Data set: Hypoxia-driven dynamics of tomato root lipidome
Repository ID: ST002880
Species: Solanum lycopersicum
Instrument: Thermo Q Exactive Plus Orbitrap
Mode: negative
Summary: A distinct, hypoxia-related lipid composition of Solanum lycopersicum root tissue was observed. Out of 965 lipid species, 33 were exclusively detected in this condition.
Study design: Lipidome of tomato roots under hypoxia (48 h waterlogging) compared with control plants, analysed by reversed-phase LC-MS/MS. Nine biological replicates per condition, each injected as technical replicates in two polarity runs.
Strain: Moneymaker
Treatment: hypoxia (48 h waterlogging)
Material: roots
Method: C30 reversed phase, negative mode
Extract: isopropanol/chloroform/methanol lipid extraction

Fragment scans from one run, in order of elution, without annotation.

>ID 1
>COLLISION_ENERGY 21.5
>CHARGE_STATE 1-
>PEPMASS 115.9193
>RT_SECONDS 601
Ion m/z | Int.
99.9243 | 110
115.9193 | 999
END

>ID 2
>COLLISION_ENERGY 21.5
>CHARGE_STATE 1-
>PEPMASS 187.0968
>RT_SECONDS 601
Ion m/z | Int.
113.9244 | 19
116.9276 | 24
125.0958 | 443
126.0995 | 22
142.8970 | 79
143.8977 | 77
158.8923 | 117
159.8931 | 128
169.0865 | 24
187.0968 | 999
END

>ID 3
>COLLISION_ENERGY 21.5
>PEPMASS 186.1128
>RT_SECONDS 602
Ion m/z | Int.
125.0959 | 588
139.8880 | 34
141.9037 | 26
142.0944 | 36
142.8971 | 89
158.8923 | 140
169.0852 | 27
186.1127 | 999
END

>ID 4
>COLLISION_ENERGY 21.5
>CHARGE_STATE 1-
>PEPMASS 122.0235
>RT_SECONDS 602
Ion m/z | Int.
71.0363 | 225
94.0284 | 375
122.0233 | 999
END

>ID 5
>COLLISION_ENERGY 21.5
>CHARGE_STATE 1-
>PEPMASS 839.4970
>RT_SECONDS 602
Ion m/z | Int.
68.9855 | 8
93.0006 | 9
208.0497 | 10
218.7797 | 8
277.2164 | 10
337.1183 | 9
779.5034 | 37
839.4980 | 999
END

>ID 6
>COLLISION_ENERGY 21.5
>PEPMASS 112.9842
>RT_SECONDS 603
Ion m/z | Int.
68.9942 | 999
112.9842 | 92
END

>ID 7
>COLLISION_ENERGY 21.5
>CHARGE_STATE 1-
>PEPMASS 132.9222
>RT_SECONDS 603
Ion m/z | Int.
100.9322 | 87
115.9194 | 999
116.9196 | 46
132.9221 | 203
END

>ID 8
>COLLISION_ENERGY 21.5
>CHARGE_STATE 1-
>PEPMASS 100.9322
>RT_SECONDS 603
Ion m/z | Int.
99.9244 | 258
100.9005 | 5
100.9246 | 249
100.9322 | 999
100.9667 | 7
END

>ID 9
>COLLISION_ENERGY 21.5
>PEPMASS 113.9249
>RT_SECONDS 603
Ion m/z | Int.
68.9942 | 483
69.9976 | 446
97.9299 | 100
113.9249 | 999
END

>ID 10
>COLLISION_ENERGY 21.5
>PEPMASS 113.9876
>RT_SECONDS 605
Ion m/z | Int.
68.9943 | 999
69.9976 | 961
97.9298 | 197
113.9874 | 186
END

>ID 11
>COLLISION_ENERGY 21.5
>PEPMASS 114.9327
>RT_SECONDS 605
Ion m/z | Int.
68.9942 | 242
97.9302 | 99
99.9243 | 674
114.9328 | 999
END

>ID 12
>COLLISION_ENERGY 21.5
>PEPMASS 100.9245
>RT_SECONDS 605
Ion m/z | Int.
83.9296 | 17
100.9246 | 999
END

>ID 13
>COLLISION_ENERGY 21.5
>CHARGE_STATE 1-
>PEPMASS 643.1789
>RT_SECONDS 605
Ion m/z | Int.
100.9321 | 279
115.9194 | 512
158.9744 | 999
200.8216 | 52
255.8861 | 46
484.9292 | 54
577.0777 | 50
END

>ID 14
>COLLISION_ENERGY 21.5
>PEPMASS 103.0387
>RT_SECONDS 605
Ion m/z | Int.
57.0331 | 999
59.0486 | 239
89.0906 | 68
100.9246 | 349
103.0388 | 452
END

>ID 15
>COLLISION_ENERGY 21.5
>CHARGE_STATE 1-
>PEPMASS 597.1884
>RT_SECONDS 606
Ion m/z | Int.
100.9321 | 192
112.9841 | 106
115.9194 | 429
158.9744 | 999
END

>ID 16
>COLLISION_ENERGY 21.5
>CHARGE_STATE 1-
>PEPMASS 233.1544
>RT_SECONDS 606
Ion m/z | Int.
65.9839 | 8
83.0485 | 15
159.0654 | 14
188.9424 | 16
233.1541 | 999
END

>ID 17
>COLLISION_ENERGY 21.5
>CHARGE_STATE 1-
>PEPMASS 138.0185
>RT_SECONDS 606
Ion m/z | Int.
60.4519 | 24
66.1442 | 28
67.6846 | 26
94.3290 | 24
94.7003 | 24
97.2677 | 95
108.0204 | 90
111.0069 | 34
138.0185 | 999
END

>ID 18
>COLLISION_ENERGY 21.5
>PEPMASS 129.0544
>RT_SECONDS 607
Ion m/z | Int.
82.0679 | 359
84.9835 | 910
85.0279 | 739
99.9242 | 999
101.0230 | 434
129.0540 | 648
END

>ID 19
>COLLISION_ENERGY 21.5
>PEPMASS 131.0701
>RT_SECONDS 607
Ion m/z | Int.
70.9273 | 498
70.9313 | 184
85.0642 | 257
87.0435 | 628
99.9244 | 440
113.9249 | 999
131.0700 | 550
END

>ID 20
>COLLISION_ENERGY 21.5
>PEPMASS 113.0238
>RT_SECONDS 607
Ion m/z | Int.
68.9942 | 999
END

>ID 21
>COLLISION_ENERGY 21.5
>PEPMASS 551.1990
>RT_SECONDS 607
Ion m/z | Int.
68.9942 | 112
112.9842 | 999
196.0376 | 46
353.3427 | 454
354.3456 | 299
END

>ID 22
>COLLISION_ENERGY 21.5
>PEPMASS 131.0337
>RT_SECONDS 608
Ion m/z | Int.
85.0644 | 276
87.0437 | 657
99.9245 | 398
113.9250 | 999
127.0850 | 104
131.0338 | 366
END

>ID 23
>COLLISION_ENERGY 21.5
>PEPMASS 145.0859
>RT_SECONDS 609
Ion m/z | Int.
83.0488 | 46
99.9243 | 53
100.9322 | 509
101.0592 | 48
101.9324 | 43
115.9194 | 999
116.9195 | 105
145.0860 | 47
END

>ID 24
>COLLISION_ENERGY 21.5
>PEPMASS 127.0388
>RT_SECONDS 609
Ion m/z | Int.
80.9851 | 366
83.0488 | 999
115.0295 | 320
123.9894 | 426
127.0390 | 740
END

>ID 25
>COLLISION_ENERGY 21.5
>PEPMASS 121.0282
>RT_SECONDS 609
Ion m/z | Int.
70.8848 | 34
70.8890 | 96
77.8852 | 23
94.0282 | 69
121.0282 | 999
END

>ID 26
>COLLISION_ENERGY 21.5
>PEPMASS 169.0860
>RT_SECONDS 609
Ion m/z | Int.
71.0486 | 65
97.0646 | 65
125.0594 | 67
125.0959 | 999
169.0863 | 423
END

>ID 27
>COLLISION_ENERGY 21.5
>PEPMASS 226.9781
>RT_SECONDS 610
Ion m/z | Int.
70.0086 | 695
112.9842 | 999
209.1195 | 88
END

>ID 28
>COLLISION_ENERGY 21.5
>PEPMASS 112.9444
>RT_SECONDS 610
Ion m/z | Int.
68.9942 | 999
END

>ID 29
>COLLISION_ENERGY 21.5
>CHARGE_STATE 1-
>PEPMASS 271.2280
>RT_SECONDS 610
Ion m/z | Int.
225.2208 | 25
271.2279 | 999
END

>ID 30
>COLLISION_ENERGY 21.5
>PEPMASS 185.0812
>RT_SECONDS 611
Ion m/z | Int.
97.0643 | 120
123.0796 | 82
125.0958 | 304
140.8990 | 712
141.0910 | 999
156.8936 | 750
177.1171 | 90
185.0812 | 764
END

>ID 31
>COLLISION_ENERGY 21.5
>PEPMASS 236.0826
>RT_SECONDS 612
Ion m/z | Int.
90.9225 | 121
91.9296 | 225
95.9468 | 129
103.9187 | 208
145.9297 | 138
149.9715 | 127
174.0084 | 281
176.0240 | 792
178.0399 | 999
236.0833 | 235
END

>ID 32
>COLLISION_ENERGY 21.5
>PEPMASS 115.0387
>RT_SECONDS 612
Ion m/z | Int.
68.9942 | 268
97.9302 | 148
99.9243 | 999
END

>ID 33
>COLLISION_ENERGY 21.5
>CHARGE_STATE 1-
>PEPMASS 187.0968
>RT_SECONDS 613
Ion m/z | Int.
99.9243 | 28
113.9247 | 19
125.0958 | 454
126.0992 | 25
142.8971 | 61
143.8978 | 64
158.8918 | 64
159.8930 | 105
187.0968 | 999
END

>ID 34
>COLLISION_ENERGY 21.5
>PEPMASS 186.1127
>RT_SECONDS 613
Ion m/z | Int.
125.0959 | 563
142.0942 | 31
142.8969 | 47
158.8916 | 112
186.1127 | 999
END

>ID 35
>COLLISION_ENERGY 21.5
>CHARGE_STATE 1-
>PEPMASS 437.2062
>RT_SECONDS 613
Ion m/z | Int.
53.8872 | 52
68.9942 | 78
71.1888 | 51
71.1952 | 180
71.1994 | 150
71.2025 | 60
87.3756 | 55
89.2858 | 55
112.9842 | 999
139.8436 | 61
END

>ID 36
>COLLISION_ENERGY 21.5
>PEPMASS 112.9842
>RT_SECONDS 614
Ion m/z | Int.
68.9942 | 999
112.9842 | 99
END

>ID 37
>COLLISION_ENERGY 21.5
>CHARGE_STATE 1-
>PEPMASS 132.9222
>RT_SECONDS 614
Ion m/z | Int.
100.9322 | 57
115.9194 | 999
132.9222 | 206
END

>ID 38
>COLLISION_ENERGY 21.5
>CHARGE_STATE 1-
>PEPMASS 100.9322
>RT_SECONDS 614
Ion m/z | Int.
57.0330 | 6
72.9810 | 5
96.0322 | 5
98.8980 | 6
100.9321 | 999
END

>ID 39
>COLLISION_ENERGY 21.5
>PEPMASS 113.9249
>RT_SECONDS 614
Ion m/z | Int.
68.9943 | 803
69.9976 | 652
97.9300 | 137
113.9249 | 999
END

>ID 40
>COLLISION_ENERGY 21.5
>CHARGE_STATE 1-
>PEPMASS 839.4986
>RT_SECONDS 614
Ion m/z | Int.
61.9868 | 9
69.8821 | 29
69.8864 | 52
112.9841 | 8
180.8505 | 7
204.2603 | 7
267.1281 | 7
593.3722 | 8
824.3414 | 7
839.4992 | 999
END

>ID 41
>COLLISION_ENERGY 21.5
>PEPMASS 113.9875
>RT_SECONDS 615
Ion m/z | Int.
68.9942 | 999
69.9976 | 774
71.0852 | 118
97.9298 | 147
113.9876 | 181
END

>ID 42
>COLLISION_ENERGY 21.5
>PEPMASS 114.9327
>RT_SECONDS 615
Ion m/z | Int.
68.9943 | 298
71.0488 | 48
97.9298 | 112
99.9243 | 738
114.9327 | 999
END

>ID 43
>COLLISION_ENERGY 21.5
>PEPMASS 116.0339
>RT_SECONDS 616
Ion m/z | Int.
71.0173 | 86
99.9243 | 999
100.9243 | 52
END

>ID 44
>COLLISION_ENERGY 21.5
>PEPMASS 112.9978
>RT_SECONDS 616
Ion m/z | Int.
68.9942 | 999
END

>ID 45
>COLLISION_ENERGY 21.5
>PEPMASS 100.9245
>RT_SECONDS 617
Ion m/z | Int.
99.9243 | 363
100.9024 | 6
100.9246 | 358
100.9321 | 999
100.9668 | 10
END

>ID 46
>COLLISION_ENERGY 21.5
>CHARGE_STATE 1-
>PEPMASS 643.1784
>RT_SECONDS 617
Ion m/z | Int.
68.9969 | 457
69.0012 | 446
100.9322 | 212
115.9193 | 549
158.9744 | 999
END

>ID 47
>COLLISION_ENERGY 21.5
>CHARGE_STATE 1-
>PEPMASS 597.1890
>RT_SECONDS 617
Ion m/z | Int.
89.9607 | 41
100.0980 | 43
100.9323 | 165
104.1089 | 40
112.9840 | 175
115.9194 | 515
158.9744 | 999
394.4297 | 55
END

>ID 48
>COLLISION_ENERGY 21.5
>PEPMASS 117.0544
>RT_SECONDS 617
Ion m/z | Int.
73.0280 | 80
99.9243 | 999
100.9245 | 135
END

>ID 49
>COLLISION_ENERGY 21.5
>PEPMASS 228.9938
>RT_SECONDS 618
Ion m/z | Int.
74.9770 | 138
182.9885 | 999
196.9158 | 389
END

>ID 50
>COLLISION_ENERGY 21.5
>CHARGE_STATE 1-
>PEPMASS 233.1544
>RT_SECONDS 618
Ion m/z | Int.
52.9781 | 7
60.9434 | 7
83.0488 | 14
116.9200 | 7
159.0650 | 15
188.9420 | 11
210.0984 | 8
219.0629 | 7
233.1540 | 999
END

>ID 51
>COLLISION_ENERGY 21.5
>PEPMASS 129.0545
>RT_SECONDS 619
Ion m/z | Int.
67.0747 | 182
85.0280 | 713
99.9244 | 999
101.0231 | 477
104.9249 | 195
110.0633 | 212
129.0542 | 531
END

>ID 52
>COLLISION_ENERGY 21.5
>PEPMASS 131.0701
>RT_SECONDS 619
Ion m/z | Int.
85.0644 | 145
87.0437 | 441
99.9244 | 449
113.0231 | 74
113.9249 | 999
131.0699 | 273
END

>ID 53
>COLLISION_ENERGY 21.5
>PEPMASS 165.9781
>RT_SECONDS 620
Ion m/z | Int.
105.9942 | 6
112.1199 | 6
134.0065 | 7
165.9781 | 999
END

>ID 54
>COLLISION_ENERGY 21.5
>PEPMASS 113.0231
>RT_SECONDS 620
Ion m/z | Int.
68.9942 | 999
END

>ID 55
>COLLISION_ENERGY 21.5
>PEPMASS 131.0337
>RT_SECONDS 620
Ion m/z | Int.
52.0241 | 50
57.0331 | 57
85.0644 | 135
87.0437 | 344
99.9245 | 254
113.9248 | 999
131.0340 | 160
END

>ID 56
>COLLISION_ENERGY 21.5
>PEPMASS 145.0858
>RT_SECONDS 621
Ion m/z | Int.
83.0488 | 46
99.9242 | 66
100.9322 | 605
101.0594 | 49
101.9324 | 55
115.9193 | 999
116.9193 | 123
116.9273 | 43
END

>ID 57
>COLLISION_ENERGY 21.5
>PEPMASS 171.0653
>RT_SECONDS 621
Ion m/z | Int.
83.0485 | 72
92.1140 | 75
94.1072 | 74
97.9113 | 66
127.0751 | 999
127.1112 | 105
143.1539 | 77
152.8246 | 70
171.0656 | 452
END

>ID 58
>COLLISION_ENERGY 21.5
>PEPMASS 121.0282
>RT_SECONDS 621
Ion m/z | Int.
93.9540 | 22
94.0284 | 87
121.0282 | 999
END

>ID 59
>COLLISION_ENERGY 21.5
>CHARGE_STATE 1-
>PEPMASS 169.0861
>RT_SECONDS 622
Ion m/z | Int.
71.0121 | 45
71.0487 | 46
97.0644 | 108
125.0597 | 95
125.0958 | 999
169.0859 | 361
END

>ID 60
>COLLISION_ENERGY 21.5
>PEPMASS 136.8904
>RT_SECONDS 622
Ion m/z | Int.
56.8933 | 25
93.0331 | 215
94.0284 | 34
136.8906 | 999
END

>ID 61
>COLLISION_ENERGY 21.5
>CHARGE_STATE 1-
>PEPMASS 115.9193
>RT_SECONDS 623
Ion m/z | Int.
99.9243 | 109
115.9194 | 999
END

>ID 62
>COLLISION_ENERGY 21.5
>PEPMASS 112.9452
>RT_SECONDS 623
Ion m/z | Int.
68.9942 | 999
END

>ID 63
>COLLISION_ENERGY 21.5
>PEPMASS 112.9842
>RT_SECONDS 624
Ion m/z | Int.
68.9942 | 999
112.9842 | 95
END

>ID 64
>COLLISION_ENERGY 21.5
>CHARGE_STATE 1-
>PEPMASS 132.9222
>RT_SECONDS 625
Ion m/z | Int.
100.9321 | 86
115.9194 | 999
116.9193 | 42
132.9222 | 212
END

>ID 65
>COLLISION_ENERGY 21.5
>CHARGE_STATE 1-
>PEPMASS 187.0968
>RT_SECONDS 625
Ion m/z | Int.
59.0122 | 23
125.0959 | 526
126.0991 | 30
142.8969 | 131
143.8975 | 166
158.8922 | 197
159.8929 | 256
169.0864 | 29
187.0969 | 999
END

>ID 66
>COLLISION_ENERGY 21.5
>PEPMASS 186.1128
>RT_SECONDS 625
Ion m/z | Int.
125.0958 | 603
139.8879 | 27
142.8971 | 213
158.8919 | 291
169.0856 | 37
186.1127 | 999
END

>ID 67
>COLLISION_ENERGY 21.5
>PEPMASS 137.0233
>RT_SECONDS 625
Ion m/z | Int.
84.9227 | 88
93.0332 | 801
94.0285 | 140
108.0205 | 147
137.0231 | 999
END

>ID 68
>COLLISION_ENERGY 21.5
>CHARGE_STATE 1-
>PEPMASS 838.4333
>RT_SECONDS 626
Ion m/z | Int.
432.1296 | 44
449.5031 | 39
468.1610 | 42
544.5564 | 45
820.4158 | 193
838.4321 | 999
END

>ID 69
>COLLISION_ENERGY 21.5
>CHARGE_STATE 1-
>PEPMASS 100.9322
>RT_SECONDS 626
Ion m/z | Int.
99.9243 | 305
100.8974 | 7
100.9032 | 6
100.9246 | 293
100.9321 | 999
100.9634 | 6
END

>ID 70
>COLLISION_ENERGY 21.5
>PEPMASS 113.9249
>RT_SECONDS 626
Ion m/z | Int.
68.9942 | 389
69.9976 | 366
71.0852 | 57
97.9299 | 117
113.9249 | 999
END

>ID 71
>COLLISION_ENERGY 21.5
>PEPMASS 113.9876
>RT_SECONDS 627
Ion m/z | Int.
59.0487 | 49
68.9942 | 999
69.9976 | 986
70.8924 | 145
97.9300 | 390
113.9876 | 167
END

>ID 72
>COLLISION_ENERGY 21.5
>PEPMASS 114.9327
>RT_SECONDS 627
Ion m/z | Int.
68.9943 | 145
97.9300 | 116
99.9243 | 706
114.9327 | 999
END

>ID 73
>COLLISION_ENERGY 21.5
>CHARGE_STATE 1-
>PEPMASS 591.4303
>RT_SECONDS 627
Ion m/z | Int.
71.0174 | 95
257.1846 | 42
257.2122 | 999
333.2107 | 89
591.4301 | 348
END

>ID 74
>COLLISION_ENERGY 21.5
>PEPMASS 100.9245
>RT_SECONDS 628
Ion m/z | Int.
99.9243 | 351
100.9246 | 333
100.9322 | 999
100.9646 | 6
END

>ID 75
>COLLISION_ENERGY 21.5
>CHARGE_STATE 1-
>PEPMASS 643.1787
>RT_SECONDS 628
Ion m/z | Int.
71.0153 | 47
71.0196 | 83
100.9321 | 190
115.9194 | 410
158.9745 | 999
END

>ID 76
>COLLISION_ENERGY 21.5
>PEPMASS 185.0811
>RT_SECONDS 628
Ion m/z | Int.
59.0120 | 44
81.9277 | 49
123.9177 | 49
125.0955 | 188
138.8894 | 48
140.8988 | 732
141.0910 | 652
156.8937 | 999
185.0810 | 380
END

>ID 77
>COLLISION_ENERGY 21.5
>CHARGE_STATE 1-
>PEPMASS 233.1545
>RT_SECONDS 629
Ion m/z | Int.
68.9736 | 162
68.9778 | 34
83.0487 | 9
97.0644 | 9
159.0650 | 12
188.9417 | 10
200.9015 | 12
233.1541 | 999
END

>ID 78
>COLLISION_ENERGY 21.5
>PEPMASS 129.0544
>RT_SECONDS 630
Ion m/z | Int.
64.9231 | 64
69.0600 | 999
69.0643 | 652
85.0282 | 326
91.8887 | 66
99.9244 | 187
101.0234 | 70
125.9575 | 64
129.0548 | 170
END

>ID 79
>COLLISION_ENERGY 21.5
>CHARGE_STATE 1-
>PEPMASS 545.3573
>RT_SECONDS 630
Ion m/z | Int.
70.9853 | 48
163.0325 | 999
545.3612 | 43
END

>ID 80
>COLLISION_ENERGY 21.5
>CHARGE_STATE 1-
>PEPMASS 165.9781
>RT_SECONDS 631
Ion m/z | Int.
102.8754 | 7
115.9193 | 6
116.9269 | 7
134.0057 | 8
142.9969 | 8
165.9781 | 999
END

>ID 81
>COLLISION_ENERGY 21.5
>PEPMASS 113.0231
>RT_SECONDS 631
Ion m/z | Int.
68.9942 | 999
END

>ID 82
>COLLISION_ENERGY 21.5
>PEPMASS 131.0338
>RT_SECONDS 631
Ion m/z | Int.
69.0686 | 47
71.0485 | 277
85.0640 | 147
87.0437 | 392
98.9380 | 78
99.9244 | 330
113.9249 | 999
131.0335 | 180
END

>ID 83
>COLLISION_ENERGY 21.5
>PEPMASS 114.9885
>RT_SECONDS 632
Ion m/z | Int.
68.9942 | 197
97.9301 | 130
99.9243 | 999
END

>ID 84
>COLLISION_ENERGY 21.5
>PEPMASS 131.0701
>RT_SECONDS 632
Ion m/z | Int.
85.0645 | 110
87.0438 | 290
98.9376 | 51
99.9244 | 339
113.9249 | 999
131.0701 | 245
END

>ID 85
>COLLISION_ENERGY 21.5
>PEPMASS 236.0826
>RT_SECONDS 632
Ion m/z | Int.
86.9272 | 115
91.9297 | 184
103.9187 | 443
147.8261 | 116
174.0089 | 303
176.0243 | 756
178.0402 | 999
183.9443 | 120
203.9406 | 150
236.0830 | 284
END

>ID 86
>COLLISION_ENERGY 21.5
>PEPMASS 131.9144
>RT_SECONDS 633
Ion m/z | Int.
99.9242 | 75
100.9319 | 60
115.9194 | 999
END

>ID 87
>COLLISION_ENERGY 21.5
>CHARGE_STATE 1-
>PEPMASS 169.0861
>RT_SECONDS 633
Ion m/z | Int.
71.0487 | 49
97.0645 | 43
125.0598 | 127
125.0959 | 999
169.0861 | 406
END

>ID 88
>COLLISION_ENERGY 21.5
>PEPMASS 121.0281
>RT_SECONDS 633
Ion m/z | Int.
68.9957 | 339
68.9999 | 193
94.0285 | 52
121.0282 | 999
END

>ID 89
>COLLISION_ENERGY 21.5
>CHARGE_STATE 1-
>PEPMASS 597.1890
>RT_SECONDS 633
Ion m/z | Int.
100.9320 | 213
112.9842 | 128
115.9194 | 508
158.9744 | 999
END

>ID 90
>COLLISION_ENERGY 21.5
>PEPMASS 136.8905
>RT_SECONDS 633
Ion m/z | Int.
54.0650 | 26
60.0341 | 23
93.0331 | 252
136.8905 | 999
END

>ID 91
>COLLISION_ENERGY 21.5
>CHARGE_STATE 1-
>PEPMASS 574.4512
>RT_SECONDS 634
Ion m/z | Int.
59.9565 | 12
60.9430 | 12
71.0181 | 65
102.8946 | 13
123.9812 | 12
286.1315 | 11
329.8542 | 13
574.4514 | 999
END

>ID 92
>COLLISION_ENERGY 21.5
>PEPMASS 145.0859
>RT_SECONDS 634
Ion m/z | Int.
99.9243 | 75
100.9322 | 635
101.0592 | 46
101.9325 | 95
115.9194 | 999
116.9194 | 116
116.9272 | 50
END

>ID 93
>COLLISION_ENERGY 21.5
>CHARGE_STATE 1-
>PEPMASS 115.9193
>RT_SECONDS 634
Ion m/z | Int.
99.9243 | 108
115.9194 | 999
END

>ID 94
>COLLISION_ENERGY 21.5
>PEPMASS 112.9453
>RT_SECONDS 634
Ion m/z | Int.
68.9942 | 999
END

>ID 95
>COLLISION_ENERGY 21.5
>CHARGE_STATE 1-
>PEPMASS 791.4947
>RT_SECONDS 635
Ion m/z | Int.
62.0006 | 95
69.9277 | 215
69.9319 | 894
112.9840 | 131
193.8524 | 105
247.1698 | 555
270.9116 | 110
279.2328 | 999
442.7839 | 104
542.6641 | 116
END

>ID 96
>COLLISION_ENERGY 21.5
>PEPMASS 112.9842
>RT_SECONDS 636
Ion m/z | Int.
68.9942 | 999
112.9842 | 101
END

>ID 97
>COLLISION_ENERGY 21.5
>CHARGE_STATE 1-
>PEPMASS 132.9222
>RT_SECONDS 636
Ion m/z | Int.
100.9322 | 87
115.9194 | 999
132.9222 | 204
END

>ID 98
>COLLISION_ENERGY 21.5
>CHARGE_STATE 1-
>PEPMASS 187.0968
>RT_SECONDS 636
Ion m/z | Int.
99.9243 | 36
113.9250 | 26
125.0959 | 503
126.0994 | 26
142.8970 | 103
143.8980 | 92
158.8916 | 96
159.8926 | 121
169.0862 | 27
187.0969 | 999
END

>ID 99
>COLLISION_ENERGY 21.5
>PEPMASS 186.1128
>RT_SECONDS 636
Ion m/z | Int.
125.0959 | 592
139.8880 | 41
141.9044 | 26
142.8970 | 93
158.8919 | 152
186.1127 | 999
END

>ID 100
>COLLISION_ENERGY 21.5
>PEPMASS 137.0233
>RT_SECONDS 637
Ion m/z | Int.
68.0314 | 89
93.0331 | 845
108.0200 | 251
128.9362 | 90
137.0232 | 999
END

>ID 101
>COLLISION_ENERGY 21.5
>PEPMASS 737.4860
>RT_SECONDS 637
Ion m/z | Int.
277.2173 | 635
278.2205 | 999
279.2235 | 598
280.2257 | 181
281.2492 | 45
282.2523 | 42
476.2659 | 51
477.2688 | 53
737.4859 | 463
END

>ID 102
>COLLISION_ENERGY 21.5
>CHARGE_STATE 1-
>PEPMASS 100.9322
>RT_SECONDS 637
Ion m/z | Int.
99.9243 | 305
100.8974 | 5
100.9246 | 288
100.9322 | 999
100.9647 | 8
END

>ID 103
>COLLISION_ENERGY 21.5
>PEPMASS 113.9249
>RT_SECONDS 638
Ion m/z | Int.
59.0487 | 20
68.9942 | 492
69.9976 | 452
97.9298 | 118
113.9249 | 999
END

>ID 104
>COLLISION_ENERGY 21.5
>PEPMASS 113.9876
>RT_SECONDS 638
Ion m/z | Int.
68.9942 | 999
69.9976 | 936
97.9298 | 215
113.9875 | 239
END

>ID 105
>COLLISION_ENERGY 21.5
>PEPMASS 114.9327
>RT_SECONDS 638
Ion m/z | Int.
68.9942 | 181
97.9298 | 101
99.9243 | 691
114.9327 | 999
END

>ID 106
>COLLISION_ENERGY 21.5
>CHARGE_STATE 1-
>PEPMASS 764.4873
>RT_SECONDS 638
Ion m/z | Int.
84.9456 | 49
277.2172 | 630
279.2328 | 907
502.2572 | 50
764.4871 | 999
END

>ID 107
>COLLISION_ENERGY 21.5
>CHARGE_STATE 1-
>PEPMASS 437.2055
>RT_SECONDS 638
Ion m/z | Int.
68.9942 | 95
70.0210 | 390
112.9842 | 999
END

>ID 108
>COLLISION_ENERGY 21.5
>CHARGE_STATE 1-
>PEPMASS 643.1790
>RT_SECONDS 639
Ion m/z | Int.
100.9321 | 184
115.9193 | 488
158.9745 | 999
END

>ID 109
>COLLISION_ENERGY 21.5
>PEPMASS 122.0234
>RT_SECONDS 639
Ion m/z | Int.
54.9750 | 45
71.0164 | 215
89.9467 | 58
94.0284 | 408
122.0236 | 999
END

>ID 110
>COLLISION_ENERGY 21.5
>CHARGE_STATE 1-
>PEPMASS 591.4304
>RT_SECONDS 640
Ion m/z | Int.
257.1849 | 54
257.2122 | 999
333.2112 | 78
591.4299 | 366
END

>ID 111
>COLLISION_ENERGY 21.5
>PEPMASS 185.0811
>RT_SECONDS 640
Ion m/z | Int.
54.9622 | 60
97.0645 | 68
117.9262 | 74
125.0960 | 223
138.8898 | 91
139.8880 | 99
140.8987 | 738
141.0910 | 999
156.8939 | 896
185.0812 | 552
END

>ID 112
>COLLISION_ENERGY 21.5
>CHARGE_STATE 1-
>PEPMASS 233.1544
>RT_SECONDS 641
Ion m/z | Int.
83.0486 | 24
99.0071 | 9
118.8525 | 7
159.0646 | 20
188.9412 | 14
200.9389 | 7
201.9395 | 9
233.1541 | 999
END

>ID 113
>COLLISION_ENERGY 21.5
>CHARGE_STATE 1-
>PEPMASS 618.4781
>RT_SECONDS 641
Ion m/z | Int.
122.9287 | 8
130.9518 | 9
134.8931 | 11
228.9315 | 8
365.9497 | 10
455.8127 | 11
507.4840 | 9
618.4772 | 999
END

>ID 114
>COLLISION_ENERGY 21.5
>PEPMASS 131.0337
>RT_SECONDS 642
Ion m/z | Int.
85.0643 | 140
87.0436 | 340
98.9381 | 46
99.9244 | 254
113.0230 | 59
113.9249 | 999
131.0335 | 146
END

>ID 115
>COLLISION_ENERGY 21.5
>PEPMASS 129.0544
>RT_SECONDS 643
Ion m/z | Int.
71.0486 | 835
84.9372 | 398
84.9836 | 258
85.0280 | 999
99.9245 | 915
101.0230 | 351
129.0542 | 310
END

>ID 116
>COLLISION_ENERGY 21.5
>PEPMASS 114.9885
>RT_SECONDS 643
Ion m/z | Int.
68.9942 | 154
97.9299 | 115
99.9243 | 999
END

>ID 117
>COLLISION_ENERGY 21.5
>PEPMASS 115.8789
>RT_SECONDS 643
Ion m/z | Int.
69.6130 | 178
99.9243 | 999
END

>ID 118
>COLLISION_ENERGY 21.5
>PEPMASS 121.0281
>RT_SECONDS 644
Ion m/z | Int.
50.9533 | 19
94.0285 | 62
121.0282 | 999
END
